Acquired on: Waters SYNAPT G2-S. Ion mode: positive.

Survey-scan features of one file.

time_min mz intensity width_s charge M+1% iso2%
0.14 272.8791 5.7e2 6 - - -
0.16 691.4861 2.8e2 7 - - -
0.17 442.2984 5.6e2 8 - - -
0.21 215.1276 6.6e2 6 - - -
0.21 168.1490 6.2e2 10 - - -
0.21 121.0641 4.7e2 6 - - -
0.21 210.1705 4.5e2 7 - - -
0.21 245.8649 4.5e2 9 - - -
0.21 277.2147 3.1e2 6 - - -
0.23 135.0666 1.3e3 8 - - -
0.23 121.0759 1.1e3 9 - - -
0.23 135.0916 7.8e2 9 - - -
0.23 139.1067 6.9e2 7 - - -
0.23 220.1551 6.7e2 8 - - -
0.23 156.1497 5.6e2 5 - - -
0.23 191.0918 5.2e2 8 - - -
0.23 82.0654 4.1e2 6 - - -
0.23 96.0684 3.8e2 6 - - -
0.23 98.0967 3.4e2 4 - - -
0.24 169.1446 1.1e3 10 - - -
0.24 183.1600 9.2e2 8 - - -
0.24 205.1438 6.5e2 6 - - -
0.24 133.0756 4.9e2 5 - - -
0.24 132.0555 4.2e2 7 - - -
0.26 204.1241 8.4e2 8 - - -
0.26 173.0814 7.6e2 6 - - -
0.26 174.0770 5.2e2 5 - - -
0.26 84.0808 4.2e2 5 - - -
0.28 152.1007 7.5e2 5 - - -
0.28 157.1081 6.5e2 9 - - -
0.28 157.1452 6.3e2 5 - - -
0.31 104.0087 7.4e3 9 - - -
0.31 147.0310 4.9e3 7 - - -
0.31 181.9855 4.7e3 6 - - -
0.31 145.0351 2.0e3 9 - - -
0.33 214.9171 1.0e4 7 - - -
0.33 158.0962 8.1e3 6 - - -
0.33 106.0044 8.1e3 9 - - -
0.33 229.1407 6.7e3 9 - - -
0.33 230.8895 5.0e3 7 - - -
0.33 307.0955 4.7e3 6 - - -
0.33 550.3421 4.6e3 7 1 36 -
0.33 489.2892 4.1e3 7 - - -
0.33 194.9352 4.0e3 7 - - -
0.33 192.9397 3.3e3 8 - - -
0.33 219.0472 2.4e3 6 - - -
0.33 244.9172 2.4e3 5 - - -
0.33 399.1218 2.2e3 7 - - -
0.33 462.2899 1.9e3 5 - - -
0.33 471.3385 1.5e3 5 - - -
0.33 170.9276 1.5e3 5 - - -
0.33 383.1271 1.2e3 5 - - -
0.36 526.3934 1.5e4 7 1 35 -
0.36 371.2265 1.1e4 7 - - -
0.36 564.3576 9.4e3 7 1 34 -
0.36 658.4718 9.4e3 9 1 53 -
0.36 482.3676 7.6e3 7 1 39 -
0.36 316.9290 7.4e3 7 - - -
0.36 327.2004 7.4e3 7 - - -
0.36 177.1121 5.6e3 11 - - -
0.36 594.3681 5.0e3 7 1 43 -
0.36 638.3932 5.0e3 7 1 50 -
0.36 682.4195 4.7e3 8 1 47 -
0.36 473.2630 4.3e3 5 - - -
0.36 533.3159 4.1e3 7 - - -
0.36 318.9265 3.9e3 7 - - -
0.36 423.3298 3.8e3 8 - - -
0.36 746.5237 3.4e3 8 1 59 -
0.36 506.3161 3.4e3 6 1 39 -
0.36 770.4716 3.2e3 8 - - -
0.36 621.3679 3.1e3 8 - - -
0.36 635.3794 3.0e3 9 1 53 -
0.36 577.3418 3.0e3 8 1 60 -
0.36 722.5040 2.8e3 7 - - -
0.36 401.2364 2.7e3 7 - - -
0.36 721.5034 2.6e3 7 - - -
0.36 511.2714 2.4e3 10 - - -
0.36 423.2198 2.4e3 8 - - -
0.36 441.3186 2.3e3 10 - - -
0.36 846.6103 2.2e3 5 - - -
0.36 438.3416 2.1e3 6 - - -
0.36 418.7997 2.1e3 6 - - -
0.36 421.3140 2.0e3 6 - - -
0.36 325.2463 1.9e3 7 - - -
0.36 511.3250 1.9e3 6 - - -
0.36 709.4202 1.8e3 10 - - -
0.36 818.3548 1.6e3 5 - - -
0.36 637.4661 1.6e3 8 - - -
0.36 462.8253 1.5e3 6 - - -
0.36 549.4131 1.4e3 7 - - -
0.36 198.9397 1.4e3 5 - - -
0.36 141.1024 1.3e3 12 - - -
0.36 702.5341 1.3e3 5 - - -
0.36 91.0544 1.1e3 12 - - -
0.38 313.1541 2.7e5 7 1 19 3
0.38 253.1332 2.6e5 7 1 17 2
0.38 335.1357 7.3e4 8 1 19 3
0.38 228.2683 5.3e4 7 1 16 -
0.38 752.5860 4.1e4 8 1 46 11
0.38 708.5597 4.0e4 8 1 43 12
0.38 256.2993 3.4e4 7 1 18 -
0.38 796.6121 3.0e4 9 1 46 14
0.38 664.5338 3.0e4 9 1 44 11
0.38 453.1661 2.9e4 7 1 28 13
0.38 269.0988 2.1e4 9 1 19 -
0.38 840.6382 1.9e4 8 1 53 19
0.38 288.2890 1.9e4 7 1 19 -
0.38 570.4194 1.8e4 7 1 35 -
0.38 415.2106 1.7e4 7 1 31 -
0.38 616.4605 1.7e4 7 1 33 9
0.38 351.1095 1.6e4 8 1 21 -
0.38 660.4867 1.6e4 7 1 34 10
0.38 309.2780 1.5e4 11 1 25 -
0.38 572.4342 1.4e4 7 1 34 -
0.38 614.4454 1.4e4 7 1 43 -
0.38 620.5076 1.3e4 8 1 42 12
0.38 528.4087 1.3e4 7 1 34 -
0.38 284.3305 1.3e4 7 1 20 -
0.38 235.1226 1.3e4 7 1 20 -
0.38 704.5124 1.2e4 8 1 42 11
0.38 244.2630 1.2e4 8 1 16 -
0.38 884.6646 1.1e4 8 1 63 20
0.38 372.2419 1.1e4 7 1 30 -
0.38 415.2522 1.0e4 7 1 21 -
0.38 119.0856 1.0e4 8 - - -
0.38 520.3313 1.0e4 7 1 30 -
0.38 476.3054 9.6e3 7 1 28 -
0.38 608.3867 9.4e3 9 1 30 -
0.38 484.3829 9.0e3 7 1 28 -
0.38 316.3205 8.6e3 8 1 23 -
0.38 459.2786 8.2e3 8 1 19 -
0.38 748.5383 8.2e3 7 1 44 -
0.38 503.3050 7.9e3 8 - - -
0.38 281.1281 7.3e3 7 1 26 -
0.38 133.0860 7.3e3 7 - - -
0.38 432.2791 7.0e3 7 - - -
0.38 381.2967 6.8e3 7 - - -
0.38 272.2943 6.6e3 8 - - -
0.38 702.4983 6.5e3 7 1 52 -
0.38 928.6902 6.2e3 8 1 48 -
0.38 792.5652 5.4e3 8 1 48 -
0.38 323.2248 5.1e3 8 - - -
0.38 324.2426 5.1e3 8 - - -
0.38 652.4086 4.9e3 7 1 56 -
0.38 516.2417 4.7e3 8 - - -
0.38 295.1939 4.7e3 8 - - -
0.38 443.2669 4.6e3 7 1 31 84
0.38 460.2707 4.5e3 6 - - -
0.38 395.2049 4.3e3 8 - - -
0.38 310.3099 4.3e3 9 - - -
0.38 726.4452 4.0e3 8 1 42 -
0.38 576.4814 3.9e3 8 1 41 -
0.38 427.3558 3.8e3 9 1 31 -
0.38 839.2847 3.8e3 8 1 60 -
0.38 467.3562 3.7e3 8 - - -
0.38 388.2527 3.5e3 7 - - -
0.38 509.3667 3.4e3 8 - - -
0.38 440.3568 3.4e3 7 1 40 -
0.38 89.0596 3.3e3 8 - - -
0.38 358.2267 3.3e3 8 - - -
0.38 511.3819 3.2e3 8 - - -
0.38 696.4357 3.2e3 8 1 37 -
0.38 353.2656 3.1e3 7 - - -
0.38 836.5912 3.0e3 7 1 46 -
0.38 972.7162 2.9e3 8 1 62 -
0.38 250.1772 2.9e3 9 - - -
0.38 570.9281 2.9e3 6 - - -
0.38 308.2941 2.9e3 8 - - -
0.38 517.2455 2.9e3 7 - - -
0.38 465.3406 2.8e3 8 - - -
0.38 440.2099 2.8e3 7 - - -
0.38 360.3227 2.8e3 8 - - -
0.38 505.1821 2.8e3 11 - - -
0.38 489.2081 2.8e3 9 - - -
0.38 221.1378 2.8e3 8 - - -
0.38 283.1742 2.7e3 8 - - -
0.38 823.3120 2.5e3 10 1 58 -
0.38 814.4966 2.5e3 7 - - -
0.38 740.4609 2.5e3 8 - - -
0.38 647.4107 2.4e3 8 - - -
0.38 665.4408 2.4e3 6 - - -
0.38 285.0936 2.4e3 9 - - -
0.38 615.4215 2.4e3 7 - - -
0.38 599.3226 2.3e3 10 - - -
0.38 467.2448 2.3e3 9 - - -
0.38 117.1024 2.3e3 6 - - -
0.38 303.3038 2.3e3 8 - - -
0.38 191.1066 2.3e3 8 - - -
0.38 208.1113 2.2e3 6 - - -
0.38 555.2964 2.2e3 11 - - -
0.38 332.3299 2.2e3 7 - - -
0.38 413.3759 2.2e3 10 - - -
0.38 311.1657 2.1e3 6 - - -
0.38 266.1719 2.0e3 9 - - -
0.38 409.1819 2.0e3 5 - - -
0.38 678.4753 2.0e3 9 - - -
0.38 634.4493 2.0e3 8 - - -
0.38 593.3640 2.0e3 4 - - -
0.38 179.0635 1.9e3 8 - - -
0.38 175.1480 1.9e3 10 - - -
